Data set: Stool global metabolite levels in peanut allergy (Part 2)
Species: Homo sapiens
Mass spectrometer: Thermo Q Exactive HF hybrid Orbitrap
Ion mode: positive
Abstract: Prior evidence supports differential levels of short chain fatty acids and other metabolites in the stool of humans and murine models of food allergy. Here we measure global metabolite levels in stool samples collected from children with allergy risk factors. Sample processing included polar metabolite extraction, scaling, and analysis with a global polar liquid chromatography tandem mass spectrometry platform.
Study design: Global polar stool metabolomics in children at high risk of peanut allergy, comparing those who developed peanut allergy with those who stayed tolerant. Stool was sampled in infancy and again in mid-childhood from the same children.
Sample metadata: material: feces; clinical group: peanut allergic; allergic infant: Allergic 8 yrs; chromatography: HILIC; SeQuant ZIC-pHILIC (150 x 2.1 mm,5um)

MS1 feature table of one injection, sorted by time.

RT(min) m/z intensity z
5.56 203.184 9.5e4 -
5.56 175.108 9.3e4 -
5.58 150.055 4.0e5 -
5.58 227.104 2.3e5 -
5.58 260.150 2.0e5 -
5.58 215.051 1.6e5 -
5.58 199.083 1.5e5 -
5.58 276.109 1.4e5 -
5.58 539.229 1.3e5 -
5.58 118.066 1.3e5 -
5.58 197.129 1.2e5 -
5.58 189.088 1.2e5 -
5.58 244.081 9.7e4 -
5.58 297.093 9.4e4 -
5.58 352.139 9.2e4 -
5.60 244.117 4.3e5 -
5.60 313.088 3.2e5 -
5.60 132.102 2.7e5 -
5.60 256.192 2.1e5 -
5.60 238.108 1.7e5 -
5.60 241.089 1.5e5 -
5.60 284.111 1.4e5 -
5.60 276.107 1.3e5 -
5.60 215.139 1.2e5 -
5.60 95.061 1.2e5 -
5.60 252.088 1.2e5 -
5.60 183.102 1.2e5 -
5.60 259.166 1.1e5 -
5.60 354.153 9.6e4 -
5.60 240.145 9.1e4 -
5.63 313.091 3.2e5 -
5.63 262.127 2.0e5 -
5.63 221.096 1.6e5 -
5.63 131.070 1.6e5 -
5.63 263.104 1.2e5 -
5.63 123.041 1.2e5 -
5.63 364.158 1.2e5 -
5.63 330.153 1.1e5 -
5.63 331.196 9.3e4 -
5.65 232.117 4.0e5 -
5.65 210.112 3.6e5 1
5.65 229.156 3.1e5 -
5.65 216.087 2.7e5 -
5.65 228.145 2.6e5 -
5.65 240.124 2.2e5 -
5.65 300.145 2.0e5 -
5.65 256.189 2.0e5 -
5.65 260.148 1.8e5 -
5.65 90.092 1.8e5 -
5.65 245.101 1.5e5 -
5.65 296.114 1.5e5 -
5.65 177.124 1.3e5 -
5.65 198.088 1.2e5 -
5.65 213.124 1.0e5 -
5.65 231.159 9.9e4 -
5.65 139.018 9.6e4 -
5.67 224.092 3.9e5 -
5.67 242.114 3.5e5 -
5.67 242.103 3.0e5 -
5.67 223.109 2.1e5 -
5.67 377.144 2.1e5 -
5.67 86.061 1.8e5 -
5.67 192.113 1.8e5 -
5.67 286.130 1.7e5 -
5.67 344.132 1.5e5 -
5.67 140.035 1.4e5 -
5.67 198.088 1.3e5 -
5.67 260.159 1.2e5 -
5.67 206.082 1.2e5 -
5.67 318.153 1.2e5 -
5.67 297.096 1.1e5 -
5.67 161.092 1.0e5 -
5.69 191.111 2.4e5 -
5.69 187.108 1.9e5 -
5.69 233.099 1.8e5 -
5.69 197.092 1.4e5 -
5.69 271.130 1.2e5 -
5.69 237.088 1.2e5 -
5.69 305.185 1.2e5 -
5.69 173.081 1.0e5 -
5.71 244.119 4.9e5 -
5.71 233.150 4.9e5 -
5.71 226.129 2.9e5 -
5.71 228.144 2.1e5 -
5.71 326.121 2.0e5 -
5.71 218.139 1.8e5 -
5.71 300.343 1.8e5 -
5.71 377.147 1.6e5 -
5.71 255.105 1.4e5 -
5.71 162.076 1.1e5 -
5.71 330.156 1.1e5 -
5.71 175.061 9.8e4 -
5.71 181.098 9.7e4 -
5.74 190.144 5.0e5 -
5.74 198.076 3.3e5 -
5.74 152.035 2.5e5 -
5.74 233.101 2.3e5 -
5.74 208.101 2.3e5 -
5.74 129.055 2.3e5 -
5.74 239.138 1.8e5 -
5.74 198.134 1.8e5 -
5.74 269.162 1.7e5 -
5.74 286.127 1.7e5 -
5.74 240.143 1.4e5 -
5.74 161.093 1.3e5 -
5.74 312.154 1.1e5 -
5.74 215.102 1.0e5 -
5.74 324.146 1.0e5 -
5.74 95.061 9.6e4 -
5.74 382.169 9.5e4 -
5.76 210.113 4.3e5 -
5.76 224.092 3.8e5 -
5.76 231.135 2.3e5 -
5.76 194.081 2.1e5 -
5.76 179.111 2.1e5 -
5.76 300.146 1.9e5 -
5.76 127.051 1.7e5 -
5.76 187.061 1.7e5 -
5.76 162.055 1.6e5 -
5.76 211.109 1.1e5 -
5.76 305.187 1.1e5 -
5.76 310.130 1.1e5 -
5.78 216.087 5.3e5 -
5.78 264.143 5.1e5 1
5.78 238.072 3.7e5 -
5.78 239.115 3.4e5 -
5.78 295.167 3.0e5 -
5.78 184.109 2.4e5 -
5.78 131.071 2.2e5 -
5.78 239.140 1.8e5 -
5.78 269.159 1.5e5 -
5.78 264.089 1.3e5 -
5.78 245.099 1.1e5 -
5.78 335.170 9.4e4 -
5.81 113.035 5.4e5 -
5.81 203.092 2.9e5 -
5.81 238.070 2.7e5 -
5.81 326.123 2.1e5 -
5.81 84.045 1.6e5 -
5.81 341.148 1.1e5 -
5.81 335.173 1.0e5 -
5.81 250.106 9.8e4 -
5.81 201.088 9.4e4 -
5.81 140.071 9.1e4 -
5.83 252.085 2.3e5 -
5.83 330.168 1.6e5 -
5.83 330.164 1.3e5 -
5.83 290.170 1.3e5 -
5.85 152.071 4.3e5 -
5.85 181.107 2.7e5 -
5.85 146.981 1.8e5 -
5.85 187.061 1.6e5 -
5.85 116.048 1.5e5 -
5.85 264.091 1.3e5 -
5.85 144.102 1.2e5 -
5.87 243.085 2.2e5 -
5.87 274.138 1.5e5 -
5.87 175.097 1.4e5 -
5.87 341.151 9.6e4 -
5.90 256.138 4.7e5 1
5.90 120.066 1.3e5 -
5.90 288.157 1.1e5 -
5.90 138.055 1.0e5 -
5.92 139.018 1.5e5 -
5.92 274.141 1.5e5 -
5.92 157.086 1.3e5 -
5.94 270.096 2.3e5 -
5.94 184.061 1.5e5 -
5.94 217.071 1.4e5 -
5.94 98.061 1.4e5 -
5.94 117.066 1.0e5 -
5.96 118.087 4.5e5 -
5.96 161.101 3.8e5 -
5.96 90.056 2.6e5 -
5.96 258.096 1.7e5 -
5.96 237.115 1.5e5 -
5.96 116.049 1.3e5 -
5.99 261.095 4.1e5 -
5.99 167.057 3.8e5 -
5.99 114.055 2.7e5 -
5.99 170.093 2.1e5 -
5.99 105.043 1.1e5 -
6.01 254.103 5.4e5 -
6.01 261.095 5.1e5 -
6.01 248.113 4.3e5 1
6.01 208.064 3.0e5 -
6.01 185.081 2.8e5 -
6.01 238.128 1.6e5 -
6.01 166.050 1.0e5 -
6.01 229.064 9.2e4 -
6.03 236.184 4.7e5 -
6.03 248.186 4.0e5 -
6.03 221.102 3.1e5 -
6.03 262.129 2.3e5 -
6.03 222.087 1.4e5 -
6.03 185.154 1.4e5 -
6.03 214.119 1.3e5 -
6.03 319.130 1.3e5 -
6.03 294.156 9.7e4 -
6.03 117.055 9.7e4 -
6.03 195.065 9.4e4 -
6.05 228.087 4.2e5 -
6.05 183.066 2.3e5 -
6.05 90.092 1.3e5 -
6.05 194.082 1.2e5 -
6.05 288.154 1.1e5 -
6.07 248.113 5.0e5 1
6.07 146.981 1.5e5 -
6.07 95.050 9.3e4 -
6.10 132.102 1.7e5 -
6.10 231.135 1.3e5 -
6.10 88.022 1.1e5 -
6.10 243.104 9.7e4 -
6.12 201.076 3.4e5 -
6.12 228.087 3.1e5 -
6.12 269.106 2.8e5 -
6.12 278.125 2.7e5 -
6.12 360.167 1.9e5 -
6.12 216.124 1.7e5 -
6.12 238.129 1.4e5 -
6.12 250.127 1.3e5 -
6.12 136.061 1.3e5 -
6.12 210.113 1.3e5 -
6.12 284.114 1.2e5 -
6.12 258.096 1.1e5 -
6.12 314.209 1.0e5 -
6.12 123.041 9.9e4 -
6.12 251.113 9.7e4 -
6.14 257.112 5.4e5 -
6.14 115.051 3.9e5 -
6.14 295.164 3.0e5 -
6.14 256.080 2.8e5 -
6.14 213.099 2.3e5 -
6.14 255.126 2.1e5 -
6.14 216.123 1.8e5 -
6.14 280.128 1.6e5 -
6.14 280.130 1.4e5 -
6.14 240.145 1.3e5 -
6.14 184.072 1.3e5 -
6.14 152.092 1.1e5 -
6.14 188.080 1.1e5 -
6.14 380.153 1.1e5 -
6.14 252.109 1.0e5 -
6.14 258.135 9.2e4 -
6.16 236.092 3.1e5 -
6.16 220.178 2.5e5 -
6.18 226.107 4.4e5 -
6.18 278.122 2.6e5 -
6.18 260.112 2.5e5 -
6.18 276.145 1.5e5 -
6.18 81.045 1.3e5 -
6.18 139.039 1.2e5 -
6.18 225.123 1.1e5 -
6.18 175.080 1.0e5 -
6.20 248.114 4.0e5 -
6.20 188.038 3.0e5 -
6.20 184.118 2.9e5 -
6.20 256.083 2.9e5 -
6.20 234.134 2.6e5 -
6.20 209.102 1.9e5 -
6.20 221.103 1.6e5 -
6.20 316.137 1.6e5 -
6.20 234.078 1.4e5 -
6.20 194.085 1.3e5 -
6.20 358.151 1.3e5 -
6.20 312.144 1.2e5 -
6.20 318.156 1.1e5 -
6.23 151.062 5.5e5 -
6.23 189.074 2.8e5 -
6.23 195.087 2.5e5 -
6.23 170.056 1.6e5 -
6.23 214.091 1.3e5 -
6.23 325.080 1.3e5 -
6.23 230.122 1.1e5 -
6.23 375.194 1.1e5 -
6.23 202.071 1.1e5 -
6.23 229.065 1.1e5 -
6.23 229.143 1.0e5 -
6.23 290.172 1.0e5 -
6.25 134.082 2.8e5 -
6.25 220.179 1.7e5 -
6.25 375.189 1.6e5 -
6.25 119.082 1.3e5 -
6.25 221.093 9.6e4 -
6.28 217.119 4.7e5 -
6.28 220.059 2.8e5 -
6.28 229.097 2.5e5 -
6.28 304.139 2.2e5 -
6.28 218.139 2.1e5 -
6.28 158.093 1.6e5 -
6.28 214.155 1.3e5 -
6.28 173.081 1.2e5 -
6.28 189.027 1.1e5 -
6.28 328.141 1.0e5 -
6.28 246.171 9.1e4 -
6.30 166.108 4.5e5 -
6.30 152.129 2.1e5 -
6.30 325.083 1.3e5 -
6.30 222.122 1.3e5 -
6.30 252.088 1.0e5 -
6.30 149.081 1.0e5 -
6.30 221.092 9.1e4 -
6.32 226.108 4.4e5 -
6.32 209.103 1.9e5 -
6.32 317.181 1.1e5 -
6.32 305.122 1.0e5 -
6.32 192.087 1.0e5 -
6.32 347.144 9.5e4 -
6.34 236.093 2.5e5 -
6.34 295.130 2.4e5 -
6.34 184.072 1.7e5 -
6.34 126.056 1.5e5 -
6.34 226.119 1.4e5 -
6.34 325.174 1.1e5 -
6.34 145.050 1.0e5 -
6.34 292.116 1.0e5 -
6.34 346.160 9.2e4 -
6.36 176.071 4.8e5 -
6.36 274.127 4.0e5 -
6.36 171.150 3.2e5 -
6.36 190.127 1.7e5 -
6.36 358.148 1.6e5 -
6.36 150.113 1.5e5 -
6.36 208.060 1.4e5 -
6.36 190.071 1.4e5 -
6.36 172.074 1.1e5 -
6.36 273.145 1.1e5 -
6.36 282.144 1.1e5 -
6.36 331.199 9.5e4 -
6.39 260.161 5.1e5 1
6.39 230.103 4.4e5 -
6.39 274.129 3.6e5 -
6.39 222.112 3.1e5 -
6.39 146.981 2.5e5 -
6.39 245.096 2.3e5 -
6.39 290.125 2.0e5 -
6.39 131.070 1.8e5 -
6.39 158.118 1.7e5 -
6.39 234.077 1.3e5 -
6.39 225.124 1.0e5 -
6.41 234.097 4.0e5 -
6.41 295.127 3.3e5 -
6.41 245.095 2.3e5 -
6.41 132.102 2.1e5 -
6.41 273.098 1.3e5 -
6.41 208.098 1.3e5 -
6.41 282.118 1.3e5 -
6.41 126.067 1.3e5 -
6.41 332.132 1.3e5 -
6.41 292.119 1.2e5 -
6.43 215.139 5.4e5 -
6.43 302.158 2.2e5 -
6.43 304.140 1.8e5 -
6.43 146.060 1.5e5 -
6.43 285.134 1.4e5 -
6.43 139.018 1.3e5 -
6.43 184.097 1.2e5 -
6.43 208.097 1.2e5 -
6.43 149.101 9.4e4 -
6.45 208.118 4.3e5 -
6.45 259.080 3.8e5 -
6.45 224.092 3.0e5 -
6.45 267.122 1.7e5 -
6.45 125.071 1.6e5 -
6.45 130.087 1.5e5 -
6.45 229.041 1.4e5 -
6.45 326.125 1.1e5 -
6.45 282.141 1.1e5 -
6.45 171.036 1.1e5 -
6.45 260.091 1.1e5 -
6.45 238.093 1.0e5 -
6.45 149.093 9.6e4 -
6.45 215.111 9.4e4 -
6.47 142.061 2.1e5 -
6.47 172.061 1.7e5 -
6.47 208.061 1.4e5 -
6.47 285.132 1.3e5 -
6.47 282.121 1.3e5 -
6.47 227.048 1.1e5 -
6.50 131.071 4.8e5 -
6.50 234.098 3.9e5 -
6.50 258.146 3.8e5 -
6.50 302.161 2.6e5 -
6.50 280.138 2.2e5 -
6.50 267.124 2.0e5 -
6.50 269.114 1.8e5 -
6.50 201.096 1.2e5 -
6.50 238.094 9.4e4 -
6.52 90.056 2.4e5 -
6.52 240.099 1.6e5 -
6.52 214.091 1.5e5 -
6.52 130.087 1.4e5 -
6.52 237.086 1.3e5 -
6.52 288.109 1.2e5 -
6.52 126.067 1.1e5 -
6.52 153.055 1.0e5 -
6.55 258.144 4.3e5 -
6.55 198.077 3.8e5 -
6.55 253.094 3.2e5 -
6.55 637.323 2.3e5 1
